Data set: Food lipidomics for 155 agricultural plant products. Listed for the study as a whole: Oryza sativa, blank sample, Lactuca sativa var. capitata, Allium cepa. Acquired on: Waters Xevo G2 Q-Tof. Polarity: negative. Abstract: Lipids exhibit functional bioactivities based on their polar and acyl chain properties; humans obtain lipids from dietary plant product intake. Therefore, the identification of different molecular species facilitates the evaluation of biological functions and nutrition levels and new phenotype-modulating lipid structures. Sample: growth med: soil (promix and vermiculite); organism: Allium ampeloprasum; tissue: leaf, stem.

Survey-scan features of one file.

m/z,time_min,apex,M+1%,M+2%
322.713,5.70,3.6e2,-,-
101.934,5.70,2.4e2,-,-
631.553,5.71,6.9e2,-,-
137.011,5.71,3.3e2,-,-
952.526,5.71,3.1e2,-,-
160.841,5.71,4.0e2,-,-
867.626,5.71,2.0e2,-,-
888.674,5.72,3.5e2,-,-
803.565,5.72,2.7e2,-,-
887.654,5.74,4.6e2,-,-
856.609,5.74,4.4e2,-,-
909.676,5.75,7.3e2,-,-
672.479,5.75,6.4e2,-,-
981.725,5.75,5.6e2,-,-
162.838,5.75,4.4e2,-,-
954.739,5.75,3.0e2,-,-
765.619,5.76,6.2e2,74,-
601.483,5.76,6.0e2,-,-
1296.134,5.76,3.0e2,-,-
799.609,5.76,2.8e2,-,-
981.712,5.77,4.1e2,-,-
485.286,5.77,3.8e2,-,-
868.601,5.78,3.3e2,-,-
910.598,5.78,3.1e2,-,-
221.844,5.79,3.0e2,-,-
847.609,5.80,6.0e2,-,-
142.880,5.80,3.3e2,-,-
971.543,5.80,2.7e2,88,-
257.822,5.80,2.2e2,-,-
124.052,5.81,2.8e2,-,-
197.807,5.81,6.7e2,-,-
195.814,5.81,5.7e2,-,-
603.512,5.81,5.2e2,-,-
1069.710,5.81,4.7e2,-,-
802.566,5.81,3.3e2,-,-
1203.536,5.81,2.0e2,-,-
546.463,5.82,6.0e2,-,-
697.483,5.82,3.6e2,-,-
571.484,5.82,3.0e2,-,-
1097.731,5.82,2.8e2,-,-
137.006,5.82,2.8e2,-,-
322.710,5.82,2.7e2,-,-
125.034,5.82,2.5e2,-,-
910.581,5.82,2.0e2,-,-
843.613,5.82,4.6e2,-,-
503.449,5.82,4.1e2,-,-
219.847,5.82,3.6e2,-,-
951.519,5.82,3.5e2,-,-
695.463,5.83,7.3e2,-,-
571.530,5.83,5.4e2,-,-
199.809,5.83,4.8e2,-,-
876.635,5.83,3.1e2,-,-
718.604,5.83,5.9e2,-,-
826.573,5.83,3.9e2,-,-
968.594,5.83,3.0e2,-,-
745.626,5.83,3.0e2,-,-
765.633,5.83,2.9e2,-,-
951.534,5.83,2.2e2,-,-
671.466,5.84,7.7e2,-,-
199.804,5.84,3.4e2,-,-
136.050,5.84,2.7e2,-,-
134.035,5.84,2.6e2,-,-
320.712,5.84,2.2e2,-,-
698.630,5.85,5.6e2,-,-
850.634,5.85,3.8e2,-,-
614.547,5.85,3.6e2,-,-
940.553,5.85,2.0e2,-,-
729.632,5.86,3.3e2,-,-
531.477,5.86,4.6e2,-,-
682.639,5.86,4.4e2,-,-
952.519,5.86,3.1e2,-,-
939.545,5.87,4.0e2,-,-
1029.726,5.89,3.6e2,61,-
826.545,5.89,3.5e2,-,-
628.541,5.89,2.5e2,-,-
134.900,5.89,2.0e2,-,-
763.589,5.91,5.8e2,-,-
142.886,5.91,3.0e2,-,-
868.609,5.91,2.1e2,-,-
320.720,5.91,3.5e2,-,-
954.534,5.91,3.1e2,-,-
802.564,5.91,3.0e2,-,-
898.691,5.93,5.0e2,83,-
750.639,5.93,3.4e2,-,-
134.893,5.93,2.2e2,-,-
757.632,5.93,2.0e2,-,-
926.672,5.94,4.2e2,-,-
922.691,5.94,3.2e2,-,-
148.051,5.94,2.3e2,-,-
800.540,5.94,2.2e2,-,-
897.686,5.94,2.2e2,-,-
322.715,5.95,4.3e2,-,-
219.846,5.97,4.1e2,-,-
913.675,5.97,2.6e2,-,-
862.644,5.99,3.4e2,-,-
199.805,6.01,2.5e2,-,-
124.053,6.01,2.3e2,-,-
696.474,6.01,1.9e2,-,-
926.577,6.04,4.3e2,-,-
101.932,6.04,2.4e2,-,-
856.617,6.05,4.4e2,-,-
622.471,6.07,3.6e2,-,-
257.818,6.07,2.0e2,-,-
106.038,6.10,2.7e2,-,-
571.535,6.14,2.5e2,-,-
874.685,6.15,5.4e2,-,-
142.884,6.15,3.6e2,-,-
938.527,6.15,3.6e2,-,-
898.676,6.16,7.4e2,-,-
1223.830,6.16,3.0e2,-,-
901.671,6.16,2.8e2,-,-
868.633,6.17,6.8e2,-,-
708.654,6.17,5.9e2,-,-
890.688,6.17,5.2e2,-,-
872.640,6.17,5.0e2,-,-
123.055,6.17,2.5e2,-,-
911.635,6.18,6.9e2,-,-
695.465,6.18,4.4e2,-,-
772.653,6.18,4.1e2,-,-
134.036,6.18,2.6e2,-,-
968.613,6.18,2.2e2,-,-
616.527,6.18,2.1e2,-,-
121.030,6.19,3.4e2,-,-
887.655,6.19,2.4e2,-,-
136.053,6.19,1.9e2,-,-
938.546,6.20,5.0e2,48,-
672.471,6.20,2.3e2,-,-
900.549,6.21,4.6e2,-,-
935.721,6.22,5.3e2,-,-
898.749,6.22,3.7e2,-,-
826.556,6.22,2.6e2,-,-
1205.534,6.23,3.8e2,-,-
670.457,6.23,3.1e2,-,-
1058.709,6.23,3.0e2,-,-
671.475,6.24,6.6e2,-,-
771.664,6.24,6.5e2,-,-
786.607,6.24,4.1e2,-,-
936.713,6.24,2.9e2,-,-
144.882,6.24,4.9e2,-,-
934.716,6.25,6.5e2,-,-
946.743,6.25,3.9e2,-,-
477.468,6.25,3.5e2,-,-
827.618,6.25,2.8e2,-,-
485.282,6.25,2.2e2,-,-
875.650,6.26,6.3e2,-,-
937.540,6.26,5.5e2,-,-
629.517,6.26,4.9e2,-,-
902.678,6.26,4.9e2,-,-
219.848,6.26,3.0e2,-,-
940.548,6.26,2.4e2,-,-
669.449,6.26,6.9e2,-,-
856.583,6.26,4.2e2,-,-
644.561,6.28,5.5e2,-,-
221.841,6.28,4.4e2,-,-
696.477,6.28,3.6e2,-,-
915.702,6.28,3.4e2,-,-
101.934,6.28,1.9e2,-,-
160.843,6.29,2.8e2,-,-
221.836,6.29,2.5e2,-,-
841.646,6.29,6.4e2,-,-
137.008,6.29,2.2e2,-,-
123.057,6.29,1.9e2,-,-
322.709,6.30,6.4e2,-,-
614.289,6.30,4.7e2,-,-
693.451,6.30,2.9e2,-,-
876.668,6.30,2.9e2,-,-
1057.755,6.31,5.5e2,83,-
903.910,6.31,4.4e2,-,-
124.049,6.32,2.7e2,-,-
1074.744,6.32,1.9e2,-,-
199.805,6.33,5.6e2,-,-
939.539,6.35,2.4e2,-,-
485.284,6.36,2.9e2,-,-
902.674,6.36,2.7e2,-,-
826.574,6.36,2.3e2,-,-
586.560,6.36,1.9e2,-,-
672.475,6.36,3.7e2,-,-
843.582,6.37,4.3e2,-,-
828.658,6.37,2.8e2,-,-
697.482,6.37,2.6e2,-,-
1441.932,6.37,2.5e2,142,-
137.011,6.37,2.5e2,-,-
856.615,6.37,4.6e2,-,-
914.694,6.37,7.2e2,-,-
913.705,6.37,4.1e2,-,-
827.627,6.37,2.6e2,-,-
453.458,6.38,4.5e2,-,-
872.638,6.38,4.3e2,-,-
255.820,6.38,3.4e2,-,-
101.934,6.38,2.4e2,-,-
840.648,6.38,3.2e2,-,-
221.841,6.38,2.9e2,-,-
102.933,6.38,2.8e2,-,-
826.560,6.38,2.7e2,-,-
843.599,6.38,2.2e2,-,-
322.713,6.39,3.6e2,-,-
1200.848,6.39,3.2e2,-,-
219.948,6.39,2.0e2,-,-
729.630,6.39,5.9e2,-,-
912.708,6.39,4.7e2,-,-
726.663,6.39,4.7e2,-,-
142.883,6.39,3.8e2,-,-
121.040,6.39,2.5e2,-,-
1441.943,6.40,6.6e2,-,-
136.054,6.40,2.6e2,-,-
194.083,6.40,2.0e2,-,-
857.610,6.40,6.9e2,-,-
871.620,6.40,6.5e2,-,-
555.479,6.40,5.5e2,-,-
221.847,6.40,3.2e2,-,-
673.476,6.40,2.7e2,-,-
144.885,6.40,2.5e2,-,-
144.874,6.40,3.3e2,-,-
139.004,6.40,3.2e2,-,-
1199.847,6.40,2.7e2,-,-
875.679,6.40,2.3e2,-,-
776.684,6.40,2.1e2,-,-
1558.060,6.41,4.4e2,-,-
842.598,6.41,6.9e2,-,-
730.636,6.41,5.4e2,-,-
134.032,6.41,4.6e2,-,-
672.476,6.42,3.0e2,-,-
257.818,6.42,5.3e2,-,-
696.475,6.42,3.1e2,-,-
694.449,6.42,2.3e2,-,-
195.809,6.42,6.2e2,-,-
886.678,6.43,4.3e2,-,-
856.601,6.43,4.2e2,-,-
939.541,6.43,3.4e2,-,-
199.805,6.43,7.3e2,-,-
874.702,6.43,3.3e2,-,-
584.540,6.43,2.9e2,-,-
1011.771,6.43,2.2e2,-,-
1557.050,6.44,6.2e2,-,-
1441.914,6.44,4.5e2,-,-
697.480,6.44,3.2e2,-,-
670.450,6.44,4.8e2,-,-
938.538,6.44,4.3e2,-,-
124.052,6.44,2.9e2,-,-
485.278,6.44,1.9e2,-,-
828.648,6.45,4.8e2,-,-
755.647,6.45,4.7e2,-,-
1559.043,6.45,2.4e2,-,-
123.057,6.45,2.3e2,-,-
777.665,6.45,2.1e2,-,-
322.718,6.45,3.4e2,-,-
320.715,6.45,3.1e2,-,-
1442.946,6.45,2.4e2,-,-
696.466,6.46,4.9e2,-,-
826.618,6.46,3.6e2,-,-
872.624,6.46,3.5e2,-,-
843.604,6.46,3.3e2,-,-
174.954,6.46,2.6e2,-,-
697.490,6.46,2.3e2,-,-
673.482,6.46,3.5e2,-,-
559.466,6.46,3.2e2,-,-
790.620,6.46,3.2e2,-,-
200.862,6.46,2.3e2,-,-
137.011,6.46,2.3e2,-,-
127.050,6.46,2.1e2,-,-
618.525,6.47,7.2e2,-,-
914.680,6.47,5.7e2,-,-
1442.915,6.47,4.4e2,-,-
144.882,6.47,4.1e2,-,-
739.656,6.47,2.6e2,-,-
219.950,6.47,2.3e2,-,-
762.585,6.48,2.5e2,-,-
940.544,6.48,1.9e2,-,-
954.593,6.48,2.6e2,-,-
952.531,6.48,2.5e2,-,-
148.050,6.48,2.2e2,-,-
159.976,6.48,2.6e2,-,-
951.501,6.48,2.4e2,-,-
874.684,6.49,4.0e2,-,-
826.554,6.49,2.8e2,-,-
863.664,6.49,2.0e2,-,-
137.007,6.50,3.3e2,-,-
915.686,6.50,2.8e2,-,-
762.595,6.50,2.5e2,-,-
187.943,6.50,2.2e2,-,-
619.512,6.50,1.9e2,-,-
572.514,6.50,5.8e2,-,-
221.844,6.51,6.4e2,-,-
764.617,6.51,5.5e2,-,-
802.559,6.51,5.3e2,-,-
826.574,6.51,3.5e2,-,-
939.523,6.51,3.3e2,-,-
672.462,6.51,3.2e2,-,-
257.827,6.51,2.8e2,-,-
162.843,6.51,2.3e2,-,-
951.526,6.51,1.9e2,-,-
693.438,6.52,4.1e2,-,-
874.695,6.52,3.4e2,-,-
697.480,6.53,3.4e2,-,-
134.036,6.53,2.6e2,-,-
545.496,6.53,6.3e2,-,-
1443.932,6.53,2.9e2,-,-
748.336,6.54,3.1e2,-,-
546.509,6.55,3.9e2,-,-
651.496,6.55,3.6e2,-,-
625.484,6.55,2.6e2,-,-
685.481,6.56,6.6e2,-,-
733.652,6.56,2.8e2,-,-
623.478,6.58,4.7e2,-,-
691.436,6.58,3.8e2,-,-
730.653,6.59,4.1e2,55,-
764.607,6.59,3.7e2,-,-
757.673,6.59,3.2e2,-,-
693.451,6.60,6.0e2,-,-
671.537,6.60,4.9e2,-,-
686.487,6.60,2.9e2,-,-
320.709,6.60,6.1e2,-,-
219.849,6.60,5.2e2,-,-
917.710,6.60,2.2e2,-,-
741.689,6.61,4.4e2,-,-
322.713,6.62,3.0e2,-,-
106.041,6.62,2.1e2,-,-
670.456,6.63,4.4e2,-,-
146.881,6.63,1.9e2,-,-
802.576,6.64,4.8e2,-,-
855.704,6.64,3.2e2,-,-
134.034,6.64,3.0e2,-,-
905.682,6.64,2.5e2,-,-
320.716,6.64,4.6e2,-,-
951.512,6.64,3.4e2,-,-
968.581,6.64,3.0e2,-,-
938.536,6.64,5.8e2,-,-
880.678,6.64,3.4e2,-,-
904.678,6.65,6.5e2,-,-
914.699,6.65,4.2e2,-,-
221.843,6.65,3.1e2,-,-
802.556,6.65,2.0e2,-,-
856.616,6.65,1.9e2,-,-
951.528,6.66,6.1e2,-,-
672.476,6.66,3.4e2,-,-
137.032,6.66,3.2e2,-,-
109.037,6.66,7.6e2,-,-
904.693,6.67,5.2e2,-,-
159.977,6.67,2.4e2,-,-
324.712,6.67,2.5e2,-,-
148.049,6.67,2.1e2,-,-
939.654,6.68,2.3e2,-,-
903.664,6.68,5.0e2,-,-
231.930,6.68,3.2e2,-,-
142.879,6.69,4.3e2,-,-
691.436,6.69,3.7e2,-,-
913.710,6.69,5.1e2,-,-
320.714,6.69,5.0e2,-,-
972.768,6.69,3.2e2,-,-
951.505,6.69,3.0e2,-,-
261.893,6.70,3.7e2,-,-
922.684,6.70,3.1e2,-,-
124.050,6.70,2.5e2,-,-
101.933,6.70,2.4e2,-,-
123.058,6.70,2.3e2,-,-
322.713,6.70,7.0e2,-,-
106.035,6.70,3.7e2,-,-
734.454,6.70,3.2e2,-,-
219.842,6.71,6.6e2,-,-
691.448,6.71,4.2e2,-,-
842.599,6.71,4.0e2,-,-
802.557,6.71,2.8e2,-,-
1465.919,6.71,2.5e2,-,-
696.479,6.71,3.8e2,-,-
324.717,6.71,2.4e2,-,-
697.482,6.72,4.1e2,-,-
692.417,6.72,2.3e2,-,-
693.449,6.72,5.5e2,-,-
148.054,6.72,3.4e2,-,-
872.624,6.73,4.2e2,-,-
159.975,6.73,3.2e2,-,-
257.821,6.74,4.4e2,-,-
976.545,6.74,2.8e2,-,-
144.880,6.74,5.2e2,-,-
169.876,6.74,2.6e2,-,-
693.458,6.74,3.7e2,-,-
111.021,6.74,3.0e2,-,-
115.922,6.74,2.4e2,-,-
748.619,6.75,5.5e2,-,-
320.719,6.75,3.0e2,-,-
844.587,6.75,2.9e2,57,-
795.442,6.75,2.2e2,-,-
721.459,6.75,5.4e2,-,-
694.458,6.75,5.3e2,-,-
670.453,6.76,5.5e2,-,-
691.433,6.76,4.9e2,-,-
187.944,6.76,2.9e2,-,-
182.838,6.76,2.9e2,-,-
134.037,6.76,2.4e2,-,-
1442.927,6.77,2.0e2,-,-
255.823,6.77,5.5e2,-,-
940.543,6.77,2.2e2,-,-
221.844,6.77,6.8e2,-,-
160.843,6.77,3.8e2,-,-
153.865,6.77,2.8e2,-,-
722.474,6.78,6.8e2,-,-
1444.931,6.78,6.6e2,-,-
843.608,6.78,3.3e2,-,-
826.560,6.78,3.0e2,-,-
938.534,6.78,7.1e2,-,-
